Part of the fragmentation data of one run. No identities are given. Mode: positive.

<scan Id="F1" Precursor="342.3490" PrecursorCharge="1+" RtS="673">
<x>325.1583 324.1594 307.3733 306.2437 297.2770 286.1709 284.1985 283.0038 282.1355 281.2929 268.2272 267.1333 254.2298 212.1906 210.1743 208.9848 154.1223 137.1478</x>
<int>59.6 100.0 12.4 16.8 23.2 10.0 10.0 7.3 33.6 9.3 9.1 15.5 13.3 10.3 11.1 9.5 8.2 10.2</int>
</scan>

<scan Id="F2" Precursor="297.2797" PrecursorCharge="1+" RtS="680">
<x>297.2801 279.2326</x>
<int>100.0 0.7</int>
</scan>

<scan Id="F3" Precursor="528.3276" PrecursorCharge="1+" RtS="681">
<x>511.3000 510.3912 467.4951 466.4212 405.1659 355.1578 329.1478 303.1946 301.0841 287.0685 251.0966 225.0824 223.0963 208.9740 207.0889 197.0264 130.9866 121.0700</x>
<int>6.9 18.3 8.6 9.1 56.0 7.2 10.0 5.2 59.9 5.0 54.6 54.4 12.0 10.4 12.8 41.7 100.0 7.6</int>
</scan>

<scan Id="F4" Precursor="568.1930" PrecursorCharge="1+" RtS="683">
<x>551.3939 550.4134 549.4583 533.3622 532.2014 523.4621 522.5201 518.9943 508.4731 507.5074 505.3828 503.1695 494.3607 487.5533 401.1634 371.0130 339.2570 295.2010</x>
<int>10.1 48.1 45.3 7.6 7.8 8.5 10.0 77.9 11.1 5.8 9.4 5.6 5.3 5.6 100.0 35.4 6.9 21.2</int>
</scan>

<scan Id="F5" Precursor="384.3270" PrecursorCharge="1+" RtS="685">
<x>367.2249 366.1694 348.1354 339.2421 338.2110 325.1968 324.2286 323.3121 311.1963 302.1699 285.2581 259.3166 257.2442 148.9626 137.1071 135.0178 123.0738 109.0966</x>
<int>19.3 53.4 8.8 18.1 3.9 11.3 100.0 14.3 4.1 37.7 8.4 6.5 12.3 10.5 4.3 8.6 6.2 5.2</int>
</scan>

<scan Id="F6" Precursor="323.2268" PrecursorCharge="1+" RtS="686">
<x>306.2632 305.2036 304.3486 295.2981 287.1637 281.2428 277.1498 265.2002 263.2110 235.1506 209.1857 192.9835 185.0920 169.0843 165.0294 151.1240 123.1352 121.0798</x>
<int>10.9 100.0 9.9 6.9 19.6 5.7 18.2 18.9 21.4 10.0 9.0 7.8 5.4 7.1 6.1 8.0 12.2 5.2</int>
</scan>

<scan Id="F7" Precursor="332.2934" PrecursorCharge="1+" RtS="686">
<x>332.2946 240.2704</x>
<int>100.0 0.6</int>
</scan>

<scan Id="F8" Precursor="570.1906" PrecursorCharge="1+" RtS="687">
<x>553.4890 552.4983 551.4925 535.4798 534.5620 533.4119 524.5268 521.1339 512.4216 510.3917 509.4015 507.4417 496.2892 437.3036 373.1476 372.3268 371.1009 225.0671</x>
<int>28.9 100.0 60.5 12.1 14.6 8.6 9.1 60.0 9.5 20.3 16.5 9.1 12.3 10.7 25.9 11.2 19.5 10.4</int>
</scan>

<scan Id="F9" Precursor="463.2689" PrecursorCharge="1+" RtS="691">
<x>445.4040 444.3916 427.4052 403.4306 375.3328 351.1154 302.1790 301.1144 185.0913</x>
<int>12.7 2.8 1.6 1.6 1.6 25.4 2.8 100.0 1.2</int>
</scan>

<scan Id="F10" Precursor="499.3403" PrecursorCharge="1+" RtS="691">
<x>439.2682 425.2138 367.2113 367.1747 333.2473 311.1467 310.3111 295.1526 281.1385 267.1213 253.1424 223.0954 209.0795 195.1011 193.0850 181.0844 137.0581 123.0424</x>
<int>39.7 33.0 34.1 37.2 41.3 32.5 45.1 33.2 31.2 43.7 32.8 38.2 51.0 40.2 35.3 41.4 40.0 100.0</int>
</scan>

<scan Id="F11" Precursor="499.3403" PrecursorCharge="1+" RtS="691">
<x>482.3540 481.3287 454.5044 453.3574 441.2378 439.1894 425.2279 381.2899 369.2732 367.2800 351.0534 325.1402 295.1828 267.1993 255.1695 253.1554 211.0789 193.1047</x>
<int>22.7 100.0 14.0 11.7 25.9 36.8 17.1 11.6 14.7 18.4 11.0 12.0 10.3 11.0 13.9 10.0 12.1 15.7</int>
</scan>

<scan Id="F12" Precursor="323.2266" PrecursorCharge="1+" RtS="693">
<x>305.2205 287.2340 281.3375 279.0320 277.2941 265.2115 263.2681 261.1147 249.2473 235.1284 225.0982 221.2163 177.1334 169.1323 163.1374 139.0288 137.1632 97.1036</x>
<int>100.0 11.5 9.0 5.5 7.3 14.1 7.5 9.5 6.9 6.8 3.7 4.4 3.9 4.6 3.3 4.8 5.4 4.0</int>
</scan>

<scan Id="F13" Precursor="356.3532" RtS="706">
<x>339.1559 338.2558 337.4088 324.2875 321.2803 320.3630 311.2652 310.3855 298.2284 297.2709 296.2184 293.1919 285.1627 268.1470 267.1245 250.1972 137.0438 123.1171</x>
<int>46.8 100.0 11.6 7.0 6.5 12.0 14.2 6.7 7.6 6.1 20.3 6.3 5.3 5.7 5.6 7.2 6.1 10.6</int>
</scan>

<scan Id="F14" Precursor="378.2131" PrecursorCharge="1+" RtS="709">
<x>361.2168 360.2184 350.3817 342.2638 332.3820 320.2543 318.3126 315.2556 290.2553 267.0993 251.2542 183.1396 151.1603 141.1720 135.1082 123.0840 99.1046 97.0952</x>
<int>12.0 100.0 5.9 11.2 9.2 10.2 13.8 5.8 12.1 6.6 5.2 7.2 6.4 6.2 22.8 11.2 6.6 9.1</int>
</scan>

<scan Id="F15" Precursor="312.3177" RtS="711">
<x>312.3212 312.2705 312.1803 311.3795 311.3155 311.2892 311.2616</x>
<int>21.6 17.3 0.8 0.5 100.0 1.1 5.9</int>
</scan>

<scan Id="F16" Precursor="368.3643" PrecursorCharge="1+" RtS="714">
<x>351.2354 350.2227 340.3273 332.2407 327.0908 322.3589 310.1577 309.1505 308.2524 294.1561 286.0308 259.2753 238.1369 220.2117 178.1429 137.1404 124.0953 123.1081</x>
<int>24.0 100.0 6.1 17.3 6.3 11.7 8.2 7.1 19.0 10.2 17.7 8.7 12.6 5.1 5.3 6.8 5.1 9.0</int>
</scan>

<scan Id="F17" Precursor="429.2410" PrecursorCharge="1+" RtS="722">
<x>412.2647 411.3507 410.6998 397.3371 395.3741 377.2791 369.1861 358.7246 341.0053 324.9220 297.2246 267.1509 255.1437 208.9959 205.1246 179.0813 163.0676 123.1296</x>
<int>15.2 66.0 5.2 6.7 13.5 5.9 8.8 5.5 100.0 6.1 7.6 8.7 5.5 5.2 6.4 6.8 7.3 7.0</int>
</scan>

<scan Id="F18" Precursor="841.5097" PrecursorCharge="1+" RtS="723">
<x>824.6254 823.6456 822.9142 809.5451 805.5730 796.8168 783.2562 781.6552 767.6076 753.5607 711.4042 703.5575 683.5029 581.5350 580.8897 493.2834 483.1400 184.0676</x>
<int>3.4 10.8 7.4 1.4 1.8 1.2 2.1 4.4 3.0 3.6 2.1 1.3 1.2 100.0 11.4 1.6 2.2 2.1</int>
</scan>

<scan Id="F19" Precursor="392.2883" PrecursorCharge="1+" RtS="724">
<x>280.1201 279.0538 276.9628 262.2336 168.0893 167.0294 149.9695 148.9900 114.1122 113.0290</x>
<int>60.1 40.7 1.5 5.4 13.2 26.2 50.0 100.0 17.0 18.7</int>
</scan>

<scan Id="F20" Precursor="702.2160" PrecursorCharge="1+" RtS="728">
<x>685.6544 684.5862 683.6309 666.9422 665.7144 643.4642 642.6363 641.6853 639.6480 613.5736 519.3151 445.0623 429.1269 371.1739 355.0980 296.9879 281.0636 223.1415</x>
<int>11.9 64.9 100.0 49.4 21.8 11.6 11.8 18.4 12.1 12.7 14.7 84.1 61.7 40.8 36.8 17.7 15.7 21.3</int>
</scan>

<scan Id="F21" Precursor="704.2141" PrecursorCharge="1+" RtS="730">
<x>686.6597 685.7702 669.3812 668.6515 659.6223 645.5327 644.7391 643.4100 629.6617 615.5734 604.8367 447.2022 445.1553 431.0382 373.1034 371.0369 357.1808 323.3594</x>
<int>92.3 100.0 22.2 19.4 11.0 49.2 22.9 17.3 15.0 25.7 11.9 26.2 14.9 26.4 29.3 18.7 13.3 11.9</int>
</scan>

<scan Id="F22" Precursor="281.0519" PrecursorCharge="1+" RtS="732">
<x>263.2224 253.2332 245.1916 235.2215 223.1115 221.1738 205.1032 195.2449 193.2153 183.1996 181.2039 169.1854 165.0733 153.1506 151.1646 141.1286 137.1017 123.0405</x>
<int>100.0 5.9 12.2 18.2 6.8 14.0 5.5 6.9 9.9 5.7 6.0 5.5 5.4 4.9 6.2 4.9 6.6 14.8</int>
</scan>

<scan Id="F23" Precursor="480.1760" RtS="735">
<x>463.3758 462.4073 461.4289 448.2161 443.4149 421.3220 420.3507 419.4213 417.3453 407.4791 391.4336 377.2588 373.1983 335.2245 206.8773 193.2072 165.2049 151.0418</x>
<int>15.0 100.0 83.9 5.2 7.2 12.4 20.3 10.1 8.1 5.3 10.8 8.0 15.0 5.9 6.1 7.3 8.2 7.1</int>
</scan>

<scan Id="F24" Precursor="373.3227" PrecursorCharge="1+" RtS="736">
<x>356.9922 355.2834 327.2397 312.9302 261.1605 260.1999 259.2464 243.0572 242.0452 240.9597 149.1320 148.0934 147.0048 131.0880 130.0353 128.9967 112.0892 111.1166</x>
<int>100.0 8.9 1.7 3.0 38.8 25.2 10.5 11.3 10.4 6.3 4.8 5.7 13.9 8.6 12.6 17.3 2.1 5.6</int>
</scan>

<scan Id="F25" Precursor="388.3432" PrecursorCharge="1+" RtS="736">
<x>372.0185 305.9584 296.3326 256.1227 250.7214 215.0928 194.1955 166.0971 158.1480 123.0809 122.0964 121.1010 109.1009 107.0647 96.0885 95.0856 93.0697 91.0541</x>
<int>46.5 43.4 66.1 100.0 44.8 45.4 42.3 45.5 45.7 43.0 91.4 97.4 91.1 56.6 50.8 51.3 83.8 81.8</int>
</scan>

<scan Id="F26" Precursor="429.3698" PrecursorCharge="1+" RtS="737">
<x>412.2972 411.3062 395.4692 393.3207 384.2971 371.2357 369.2683 355.0589 341.1198 313.2574 297.2238 281.3010 255.1487 239.1091 225.1074 209.0549 197.1114 109.1414</x>
<int>11.4 100.0 14.5 8.8 8.5 5.7 11.2 5.4 51.4 6.4 15.4 5.3 6.1 6.2 5.2 5.7 5.6 5.8</int>
</scan>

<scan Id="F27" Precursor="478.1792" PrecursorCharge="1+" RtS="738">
<x>461.3935 460.3799 459.3747 443.3727 442.3344 441.3386 432.3840 421.4362 420.3561 419.4539 418.3642 417.3670 414.8745 389.3638 371.0019 294.2421 151.1364 123.0752</x>
<int>19.0 100.0 79.8 7.1 9.5 4.8 7.5 7.3 5.9 7.1 14.1 7.2 4.9 7.9 7.5 6.5 4.8 5.6</int>
</scan>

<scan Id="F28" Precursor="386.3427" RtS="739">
<x>369.2012 368.2466 351.3040 341.1912 329.1165 326.1301 325.2426 323.2576 304.2198 261.3051 259.1605 205.1801 179.1947 165.0329 151.1462 137.1259 123.0309 95.0872</x>
<int>52.8 99.9 14.5 33.0 17.3 25.8 17.9 19.0 100.0 31.9 38.5 16.6 13.3 15.1 14.9 18.2 14.9 21.9</int>
</scan>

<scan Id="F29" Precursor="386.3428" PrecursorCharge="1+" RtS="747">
<x>369.2207 368.2895 350.2879 341.1914 328.2139 325.9965 324.3935 323.3034 312.1754 308.1254 304.2314 261.3257 259.2260 227.1279 149.1378 123.0946 121.1210 109.0304</x>
<int>33.5 44.6 7.9 17.4 5.3 11.4 5.6 6.7 8.6 5.3 100.0 5.8 7.8 5.3 5.2 6.8 5.6 5.4</int>
</scan>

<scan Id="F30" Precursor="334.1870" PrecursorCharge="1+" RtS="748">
<x>316.2289 316.1925 292.2044 264.1744 123.0802 115.0753 101.0603 97.0642</x>
<int>54.3 100.0 29.0 31.7 28.3 33.4 30.7 28.7</int>
</scan>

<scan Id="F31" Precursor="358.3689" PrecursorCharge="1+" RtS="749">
<x>348.3647 341.3343 340.3090 339.3681 323.3032 314.1774 313.2523 299.2629 296.3610 287.1629 269.2380 265.2425 228.2868 204.0667 152.9270 148.9969 121.0961 109.0919</x>
<int>7.4 52.3 100.0 13.2 16.3 8.6 37.2 6.1 9.0 6.3 6.2 20.0 8.3 7.7 7.3 8.5 6.2 10.8</int>
</scan>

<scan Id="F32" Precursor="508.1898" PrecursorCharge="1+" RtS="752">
<x>499.0161 490.4104 390.8049 349.0443 330.2736 329.2674 328.2636 311.0984 299.8694 237.0803 184.0724 137.1324 123.0806 121.1020 109.1012 97.1010 97.0650 95.0856</x>
<int>1.5 2.7 1.6 1.7 2.0 2.2 1.8 2.5 1.5 100.0 3.1 2.1 2.6 1.6 3.4 2.4 2.4 1.5</int>
</scan>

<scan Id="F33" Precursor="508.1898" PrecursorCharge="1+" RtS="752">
<x>491.4975 490.4311 489.5387 472.4680 471.4576 462.4309 459.0813 448.3477 447.4333 420.3093 419.3719 341.3799 329.3247 328.2596 311.0971 307.2851 306.2831 237.0143</x>
<int>6.8 60.6 34.4 6.3 4.1 5.2 100.0 8.2 4.4 4.3 3.4 3.2 4.1 3.6 4.2 3.0 3.0 44.9</int>
</scan>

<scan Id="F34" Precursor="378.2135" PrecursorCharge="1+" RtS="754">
<x>361.1796 360.2847 332.2431 319.9955 318.3256 296.1933 290.2516 278.2981 248.1670 151.1176 135.1215 123.0662 115.0546 113.0514 109.1243 100.0781 99.0583 97.0739</x>
<int>18.5 100.0 12.3 8.2 13.3 6.4 8.1 7.9 6.6 7.5 12.4 13.1 5.8 6.0 6.5 10.3 6.8 8.9</int>
</scan>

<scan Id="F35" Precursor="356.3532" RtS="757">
<x>339.2164 338.3013 321.2648 320.3498 314.3237 311.2950 310.2866 298.1360 297.1643 296.2553 282.2219 278.2472 268.1494 250.2415 231.1911 225.1323 179.1490 111.1283</x>
<int>41.8 100.0 18.6 16.0 37.5 9.8 13.7 10.0 6.4 30.9 8.2 8.1 11.9 7.7 6.8 6.8 8.5 9.5</int>
</scan>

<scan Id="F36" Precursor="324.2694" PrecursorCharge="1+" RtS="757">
<x>307.2964 306.2000 305.3133 296.0425 289.1502 288.3079 282.3366 280.1645 278.1873 266.1564 265.2231 264.1445 226.2027 212.2569 198.1333 184.2280 163.9106 134.9665</x>
<int>20.5 100.0 8.2 6.2 5.6 11.3 7.9 6.2 8.6 12.9 5.2 22.4 6.2 9.1 10.5 10.2 5.1 23.4</int>
</scan>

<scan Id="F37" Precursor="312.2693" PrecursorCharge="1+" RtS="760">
<x>312.2708 283.2845 269.2675</x>
<int>100.0 0.8 0.6</int>
</scan>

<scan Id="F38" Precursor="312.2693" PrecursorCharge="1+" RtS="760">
<x>295.3015 294.1991 280.2194 277.2120 276.2376 268.3162 267.1955 266.3043 255.2200 252.1942 234.2084 220.2521 164.1050 152.1778 138.0757 137.1198 128.0522 109.0674</x>
<int>26.7 100.0 12.8 13.6 29.9 35.2 10.7 11.6 10.9 12.1 13.5 8.5 9.3 14.2 10.4 9.0 9.4 13.8</int>
</scan>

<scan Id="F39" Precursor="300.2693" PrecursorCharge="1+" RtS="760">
<x>300.3329 300.3214 300.2697 300.1765 300.1462 300.0929 300.0766 299.2575</x>
<int>0.8 0.7 100.0 5.1 37.8 0.6 0.7 6.9</int>
</scan>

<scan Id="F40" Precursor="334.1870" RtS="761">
<x>316.2292 316.1917 292.2047 274.1805 123.0810</x>
<int>46.2 100.0 52.1 37.4 38.1</int>
</scan>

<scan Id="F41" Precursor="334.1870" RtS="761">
<x>317.1166 316.2279 315.2422 306.2545 299.1282 298.3115 292.3178 278.1970 274.1998 263.2736 250.1215 180.1181 171.1569 169.0352 167.0357 113.0117 111.1510 109.1415</x>
<int>36.7 100.0 8.0 7.9 11.5 8.3 12.2 7.8 9.3 8.0 8.5 7.5 12.2 16.1 14.6 9.5 8.9 9.4</int>
</scan>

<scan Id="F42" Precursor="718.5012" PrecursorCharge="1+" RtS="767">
<x>700.5878 699.5696 659.9566 659.3201 535.4601</x>
<int>1.6 1.4 95.9 100.0 12.3</int>
</scan>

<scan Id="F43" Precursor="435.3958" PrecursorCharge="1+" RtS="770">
<x>418.3561 417.3142 399.3841 377.3217 375.2830 353.2806 346.2380 310.3062 264.2084 233.2360 208.2083 194.1178 191.1944 180.1998 166.1075 152.1728 151.1044 109.1455</x>
<int>2.1 27.7 2.7 1.9 3.2 12.9 100.0 10.2 82.6 2.0 6.5 8.0 2.3 5.2 2.8 2.1 4.2 3.1</int>
</scan>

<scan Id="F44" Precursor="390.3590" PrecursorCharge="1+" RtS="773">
<x>373.3385 372.2934 362.2396 355.0784 346.2628 332.2205 331.2238 330.2543 313.1871 303.3236 290.7454 280.1787 225.1643 169.1759 137.1169 123.1151 113.1149 108.9922</x>
<int>82.6 100.0 7.2 4.8 7.9 6.6 6.5 16.4 5.4 5.8 8.0 6.3 10.5 9.0 5.7 9.7 5.5 9.9</int>
</scan>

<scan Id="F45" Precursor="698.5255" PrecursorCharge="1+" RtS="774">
<x>186.0786 185.0777 184.0741 125.0001 104.1076</x>
<int>12.1 27.4 100.0 1.1 1.1</int>
</scan>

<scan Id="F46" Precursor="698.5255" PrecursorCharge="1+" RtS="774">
<x>681.6128 680.5497 679.5894 662.6353 654.6149 640.5479 639.6995 638.5220 637.4767 635.5574 617.6084 610.3141 609.4543 600.4954 512.1407 186.0338 185.0321 183.9917</x>
<int>3.0 24.5 7.5 2.5 1.4 2.2 1.3 3.8 1.6 1.5 1.4 1.8 1.4 1.5 1.3 10.3 31.2 100.0</int>
</scan>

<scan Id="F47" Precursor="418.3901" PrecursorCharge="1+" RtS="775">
<x>401.3275 400.3327 399.1175 390.4679 383.2058 382.3545 374.3323 373.1947 362.2368 361.3416 359.3198 358.2968 355.2529 337.2027 330.2522 319.2942 151.0818 121.0439</x>
<int>54.2 100.0 26.9 9.2 10.8 10.4 10.4 54.5 14.0 9.0 13.0 13.9 8.6 8.9 10.4 7.7 19.1 8.6</int>
</scan>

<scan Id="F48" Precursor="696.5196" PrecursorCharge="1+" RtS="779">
<x>679.4921 678.5477 677.7478 661.5825 660.3839 652.6273 651.4584 650.6013 640.5312 638.6060 637.5118 636.4747 635.5667 633.6025 632.6350 622.5224 598.6691 183.9891</x>
<int>7.0 28.5 10.9 2.7 2.9 1.6 2.1 1.6 1.5 1.5 1.5 4.7 2.1 2.5 1.5 1.6 1.6 100.0</int>
</scan>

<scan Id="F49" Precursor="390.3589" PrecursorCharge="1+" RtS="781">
<x>380.9309 373.3161 372.3171 354.1970 345.2424 344.3830 330.3105 327.2262 290.2039 281.1787 279.1771 260.2040 249.0554 206.2590 205.0675 169.0903 138.0936 111.1113</x>
<int>6.1 81.4 100.0 10.0 6.3 22.5 19.8 8.9 5.3 8.5 6.0 5.1 5.6 6.5 5.2 11.0 6.0 8.5</int>
</scan>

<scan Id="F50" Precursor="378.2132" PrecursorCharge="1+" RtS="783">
<x>361.0747 360.2473 342.3018 336.2760 332.1457 320.2339 319.2786 318.3034 290.2393 252.2447 183.1379 164.2056 135.1125 123.1397 115.1143 113.0221 99.0832 97.0976</x>
<int>10.3 100.0 5.4 4.8 6.9 6.9 5.7 16.4 4.7 4.7 5.5 5.6 5.7 10.0 5.0 5.5 6.8 6.3</int>
</scan>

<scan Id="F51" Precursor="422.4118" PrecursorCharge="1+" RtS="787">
<x>405.4027 404.3566 394.3738 387.3751 386.2804 378.3498 376.3832 368.1042 364.3145 362.3430 305.1749 292.2790 280.1079 252.3061 239.2391 165.1180 154.8236 124.0734</x>
<int>15.6 100.0 5.2 4.4 15.5 6.3 5.1 4.0 6.6 16.2 4.2 4.1 4.6 5.5 4.7 4.8 5.1 4.4</int>
</scan>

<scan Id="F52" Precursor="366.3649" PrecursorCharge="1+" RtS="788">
<x>366.3663 284.2876 283.2838 282.2805 248.2469 101.1158 100.1125</x>
<int>100.0 1.5 4.3 1.2 1.4 3.2 6.6</int>
</scan>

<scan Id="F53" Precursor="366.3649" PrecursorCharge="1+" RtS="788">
<x>309.3064 295.3084 284.2804 283.2371 282.2845 281.3081 267.2098 266.2761 248.2379 247.2983 239.1554 225.1955 224.2333 211.1205 197.1510 196.1461 101.1185 100.0733</x>
<int>12.2 13.9 21.5 100.0 31.7 12.7 17.3 22.7 31.2 12.8 10.0 11.2 9.8 9.9 12.6 10.7 35.7 84.8</int>
</scan>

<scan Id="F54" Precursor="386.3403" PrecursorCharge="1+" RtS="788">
<x>386.3459 369.2767 368.2131 341.2287 329.1380 328.2296 326.3067 323.2018 287.1824 261.3300 256.2011 214.0824 205.2201 191.1371 179.0412 165.1917 151.1781 137.1729</x>
<int>71.3 63.3 100.0 23.2 10.4 13.5 20.8 11.1 10.1 14.2 9.0 9.1 14.7 8.2 8.5 9.6 8.2 8.4</int>
</scan>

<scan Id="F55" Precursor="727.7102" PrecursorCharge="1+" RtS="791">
<x>710.5820 709.5972 708.6500 692.5286 683.5585 682.4875 681.7095 676.2402 669.5941 668.5160 667.5568 664.5032 639.5930 397.2890 396.2203 364.3441 363.7054 184.0167</x>
<int>25.6 55.2 14.4 5.6 6.7 10.2 9.7 5.3 9.9 6.9 15.9 5.4 5.5 6.7 12.6 100.0 5.2 13.1</int>
</scan>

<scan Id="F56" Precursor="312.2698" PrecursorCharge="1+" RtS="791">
<x>312.2704 283.2820 269.2687 109.1016</x>
<int>100.0 1.0 0.7 0.6</int>
</scan>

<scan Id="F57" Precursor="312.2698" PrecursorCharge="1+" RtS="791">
<x>295.2253 294.1696 276.2178 270.2799 269.1935 268.2812 266.2843 252.2463 238.0800 234.2176 191.2317 180.1206 166.1172 152.1984 151.1458 138.0731 123.1062 95.1269</x>
<int>18.0 100.0 25.0 8.9 26.9 29.9 8.6 11.2 7.6 8.5 7.8 10.8 8.9 13.3 12.8 7.7 8.3 7.8</int>
</scan>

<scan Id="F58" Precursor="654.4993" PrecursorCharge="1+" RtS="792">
<x>654.4935 186.0784 185.0776 184.0741 184.0536</x>
<int>1.7 15.8 29.8 100.0 2.4</int>
</scan>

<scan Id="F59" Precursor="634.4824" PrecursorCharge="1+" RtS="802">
<x>617.4171 616.5954 615.7495 598.5140 578.4555 576.4329 574.4843 573.4986 572.5752 546.4941 529.3680 291.3085 184.0232</x>
<int>35.8 17.3 4.5 2.2 1.0 1.1 3.1 1.3 1.1 1.5 1.1 1.3 100.0</int>
</scan>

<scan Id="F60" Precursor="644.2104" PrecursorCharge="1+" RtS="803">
<x>626.5496 625.5223 607.5490 604.7012 555.5114 528.4538 492.7012 461.4375 457.7004 313.8711 266.0797 253.9556 165.1636 154.9170 151.1500 123.1177 121.1010 101.0720</x>
<int>100.0 75.0 32.2 31.2 78.9 47.1 35.3 35.9 49.7 32.4 33.1 31.1 35.4 31.0 34.8 45.7 31.6 36.4</int>
</scan>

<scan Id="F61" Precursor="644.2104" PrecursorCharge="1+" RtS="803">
<x>627.3879 626.5324 625.5994 608.7153 600.4730 598.6194 597.6071 594.9018 585.5058 584.5847 583.3959 556.6132 555.5914 487.2795 459.2628 373.1996 371.2298 357.0788</x>
<int>16.7 100.0 64.5 11.2 6.1 5.4 8.7 18.6 5.2 9.5 10.2 9.7 10.6 5.0 10.0 9.0 6.2 13.7</int>
</scan>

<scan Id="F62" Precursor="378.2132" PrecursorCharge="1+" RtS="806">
<x>361.2313 360.2234 343.1182 342.2566 336.3328 320.3638 318.2150 315.2047 297.1589 290.2381 279.1901 157.0705 141.1033 123.1127 115.1094 113.0908 109.0776 97.1322</x>
<int>15.7 100.0 6.8 6.5 8.2 5.0 14.6 9.3 5.8 5.2 4.2 4.7 5.0 7.3 4.8 4.3 9.6 5.6</int>
</scan>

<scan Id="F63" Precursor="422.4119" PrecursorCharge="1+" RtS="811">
<x>405.4007 404.3101 390.1862 387.3062 386.3568 378.3565 376.2944 366.7682 364.3980 362.3437 359.1983 349.3226 334.3162 211.1865 151.1477 125.0737 123.1246 109.1105</x>
<int>27.7 100.0 3.6 3.6 10.8 4.4 6.1 3.0 6.9 9.7 3.3 3.8 4.3 3.2 4.8 3.2 4.9 3.0</int>
</scan>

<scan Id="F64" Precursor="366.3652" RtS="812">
<x>348.2221 309.2869 295.2573 284.2343 283.2589 282.3023 281.3341 267.2660 266.2454 248.2118 247.1782 239.2246 225.1873 211.1643 197.1782 196.1459 101.0773 100.0891</x>
<int>26.4 17.4 18.3 26.0 100.0 36.7 18.1 17.9 32.7 43.8 14.2 16.0 13.5 14.2 13.4 14.8 42.9 84.0</int>
</scan>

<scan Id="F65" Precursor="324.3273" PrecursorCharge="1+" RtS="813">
<x>307.2941 306.1832 296.3053 288.2677 282.3148 267.3224 266.1768 265.2409 264.2469 262.2153 236.1680 213.1501 210.1510 206.2055 180.2155 179.1782 170.2135 135.0812</x>
<int>27.1 100.0 7.8 5.6 10.5 6.7 11.9 8.7 21.8 6.5 8.9 4.8 8.1 5.4 7.7 7.3 4.8 8.1</int>
</scan>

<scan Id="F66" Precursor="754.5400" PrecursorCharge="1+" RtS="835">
<x>737.5300 736.5944 735.6802 718.6475 695.6226 694.3499 691.5211 673.4639 571.5270 442.3151 183.9636</x>
<int>1.9 11.1 3.9 1.2 1.6 2.9 1.1 1.1 2.0 1.6 100.0</int>
</scan>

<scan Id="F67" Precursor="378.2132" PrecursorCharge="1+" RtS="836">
<x>360.2850 350.2183 342.2470 336.2528 332.1348 318.2235 290.1538 282.2362 262.2359 261.2082 224.1151 177.1559 137.1152 135.1656 123.0975 111.1232 100.0584 99.0202</x>
<int>100.0 6.9 14.3 6.3 6.7 20.5 7.4 5.3 4.9 4.9 7.5 5.6 5.2 7.1 11.9 8.9 5.8 6.1</int>
</scan>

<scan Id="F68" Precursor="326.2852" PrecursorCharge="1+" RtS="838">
<x>326.3780 326.3446 326.2855 326.2541 326.2365 326.1958 326.1642 325.9874 325.2733</x>
<int>12.5 3.2 100.0 1.4 1.8 4.8 1.2 1.7 10.5</int>
</scan>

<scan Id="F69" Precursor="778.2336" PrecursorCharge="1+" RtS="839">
<x>761.4829 760.6118 759.7339 743.0945 742.4135 735.3227 733.2465 718.6740 717.6016 715.6956 698.5890 645.6978 505.2024 447.0113 371.1576 309.2346 281.0290 184.1226</x>
<int>34.6 100.0 71.0 71.8 35.9 14.7 18.4 25.0 14.4 17.5 13.8 17.4 23.1 25.2 15.6 42.0 18.6 24.2</int>
</scan>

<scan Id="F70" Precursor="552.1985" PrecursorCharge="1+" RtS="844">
<x>535.5083 534.4379 533.4739 532.7142 516.4222 515.5322 507.4934 506.5673 505.5078 496.3486 495.3237 494.4696 492.4704 491.4717 489.5640 477.4409 474.5294 463.4294</x>
<int>33.9 100.0 66.0 6.4 10.8 11.2 35.3 9.5 7.1 17.5 14.5 10.7 10.9 15.1 8.2 6.7 5.8 5.9</int>
</scan>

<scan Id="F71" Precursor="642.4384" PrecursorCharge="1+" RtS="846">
<x>625.4235 624.5610 623.6393 607.4478 606.5635 584.3497 583.5840 582.5020 579.4301 554.6227 512.3799 505.3307 501.4753 462.3322 461.3213 396.2253 380.1576 377.4045</x>
<int>98.5 100.0 28.9 5.9 10.5 7.0 4.2 16.4 4.3 7.7 4.6 5.2 11.4 6.8 5.8 5.2 4.7 4.3</int>
</scan>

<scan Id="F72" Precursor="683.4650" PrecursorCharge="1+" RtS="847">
<x>666.4811 665.5703 664.7518 648.5453 647.5568 625.3748 624.5026 623.5488 620.3827 611.5485 609.2382 595.4659 559.4693 520.5621 503.5550 502.4734 265.2524 264.2214</x>
<int>15.0 100.0 43.7 9.2 23.2 9.0 14.2 35.1 9.2 8.7 19.7 13.2 10.0 10.4 10.4 20.6 8.6 20.9</int>
</scan>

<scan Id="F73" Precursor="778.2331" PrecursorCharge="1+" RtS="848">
<x>761.5131 760.6202 759.6159 743.4185 742.5264 734.4923 720.5218 719.5322 718.4899 717.7169 716.9404 715.7060 704.4417 655.8846 648.3770 632.4810 431.3163 184.0946</x>
<int>17.6 100.0 90.7 13.2 19.1 9.0 13.7 39.4 45.8 10.4 18.2 9.4 18.0 10.7 9.7 9.9 12.4 36.8</int>
</scan>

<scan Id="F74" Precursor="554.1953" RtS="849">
<x>536.4548 447.1342 395.8095 222.7685 221.0856 205.2543 162.9527 123.0819 109.1019 99.0445</x>
<int>46.9 39.4 69.1 38.7 40.5 46.1 37.0 100.0 49.5 42.9</int>
</scan>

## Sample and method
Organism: Homo sapiens
Mass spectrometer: LTQ Orbitrap Velos
Preparation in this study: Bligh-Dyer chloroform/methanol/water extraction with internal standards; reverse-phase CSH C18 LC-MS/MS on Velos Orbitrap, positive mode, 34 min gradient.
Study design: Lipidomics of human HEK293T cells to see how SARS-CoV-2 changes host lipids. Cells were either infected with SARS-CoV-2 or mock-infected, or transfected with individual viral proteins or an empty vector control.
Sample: strain: HEK293T-ACE2; time: 24 h; treatment: SARS-CoV-2 infection (USA-WA1/2020); material: cells
Study: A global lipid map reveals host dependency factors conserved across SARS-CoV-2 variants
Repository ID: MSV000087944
